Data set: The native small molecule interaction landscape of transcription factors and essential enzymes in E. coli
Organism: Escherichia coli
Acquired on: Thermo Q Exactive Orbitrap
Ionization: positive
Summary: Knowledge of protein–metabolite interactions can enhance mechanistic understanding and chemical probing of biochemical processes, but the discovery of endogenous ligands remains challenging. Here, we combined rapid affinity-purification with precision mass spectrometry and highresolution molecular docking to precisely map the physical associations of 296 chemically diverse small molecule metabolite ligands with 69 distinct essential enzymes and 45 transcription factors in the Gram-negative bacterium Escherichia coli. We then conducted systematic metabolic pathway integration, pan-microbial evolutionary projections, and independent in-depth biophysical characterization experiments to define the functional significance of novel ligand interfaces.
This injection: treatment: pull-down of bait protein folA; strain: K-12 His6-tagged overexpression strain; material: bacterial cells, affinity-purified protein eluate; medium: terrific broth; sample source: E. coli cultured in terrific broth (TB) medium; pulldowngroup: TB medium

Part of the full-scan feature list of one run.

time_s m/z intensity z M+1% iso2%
52 234.917 9.3e6 - - -
52 274.909 6.5e6 - - -
52 168.945 6.0e6 - - -
52 144.927 4.9e5 - - -
55 239.224 1.0e9 1 13 33
55 297.183 2.9e7 1 13 66
55 240.221 7.6e6 - - -
55 277.201 6.4e6 - - -
55 301.224 3.8e6 1 13 -
55 301.177 3.0e6 - - -
55 242.218 2.4e6 1 18 -
55 279.198 1.9e6 - - -
55 222.086 1.3e6 - - -
55 318.021 4.6e5 - - -
55 238.996 4.4e5 - - -
55 1336.343 3.2e5 - - -
55 195.023 2.9e5 - - -
55 323.206 2.7e5 - - -
57 219.242 1.8e7 1 14 -
57 279.263 9.3e6 1 15 -
57 160.086 6.3e6 1 5 32
57 255.219 5.8e6 1 10 32
57 263.109 1.2e6 - - -
57 198.063 7.3e5 - - -
57 238.854 6.6e5 - - -
57 393.172 6.5e5 - - -
57 337.146 4.2e5 - - -
57 217.014 4.2e5 - - -
57 223.000 3.8e5 - - -
57 241.122 3.5e5 - - -
57 138.906 3.3e5 - - -
57 260.063 3.1e5 - - -
57 305.120 2.7e5 - - -
57 187.057 2.5e5 - - -
57 467.209 2.5e5 - - -
58 118.123 3.3e8 1 7 -
58 235.237 3.0e8 - - -
58 164.930 4.4e6 - - -
58 284.862 2.5e6 - - -
58 244.870 2.2e6 - - -
58 352.831 2.0e6 - - -
58 286.859 1.5e6 - - -
58 257.098 1.5e6 - - -
58 119.120 1.4e6 - - -
58 142.948 1.2e6 - - -
58 304.026 1.1e6 - - -
58 246.867 1.1e6 - - -
58 189.073 1.0e6 - - -
58 302.828 9.7e5 - - -
58 410.790 8.6e5 - - -
58 244.983 6.1e5 - - -
58 222.888 5.5e5 - - -
58 304.825 5.3e5 - - -
58 141.102 5.2e5 - - -
58 233.099 5.0e5 - - -
58 277.125 4.3e5 - - -
58 231.083 4.0e5 - - -
58 363.982 3.4e5 - - -
58 321.151 3.4e5 - - -
59 292.875 1.2e7 - - -
59 226.904 7.0e6 - - -
59 186.911 3.8e6 - - -
59 294.873 3.2e6 - - -
59 350.834 2.8e6 - - -
59 245.099 2.6e6 1 12 -
59 200.125 2.0e6 - - -
59 390.826 1.8e6 - - -
59 319.135 1.6e6 - - -
59 228.901 1.6e6 - - -
59 270.893 1.6e6 - - -
59 438.858 1.3e6 - - -
59 203.088 1.2e6 - - -
59 279.080 1.2e6 - - -
59 354.876 9.1e5 - - -
59 344.019 8.0e5 - - -
59 378.854 6.7e5 - - -
59 120.940 6.5e5 - - -
59 188.909 6.3e5 - - -
59 267.081 5.9e5 - - -
59 360.863 5.1e5 - - -
59 193.044 4.9e5 - - -
59 412.834 4.5e5 - - -
59 211.054 4.4e5 - - -
59 272.891 4.4e5 - - -
59 341.117 2.8e5 - - -
60 332.868 6.7e6 - - -
60 398.840 4.9e6 - - -
60 124.109 4.7e6 1 8 -
60 438.832 2.4e6 - - -
60 376.858 2.3e6 - - -
60 334.865 1.8e6 - - -
60 504.803 1.7e6 - - -
60 266.896 1.6e6 - - -
60 460.840 1.4e6 - - -
60 400.836 1.3e6 - - -
60 482.822 1.3e6 - - -
60 226.951 1.2e6 - - -
60 610.767 1.1e6 - - -
60 544.822 1.0e6 - - -
60 606.822 8.4e5 - - -
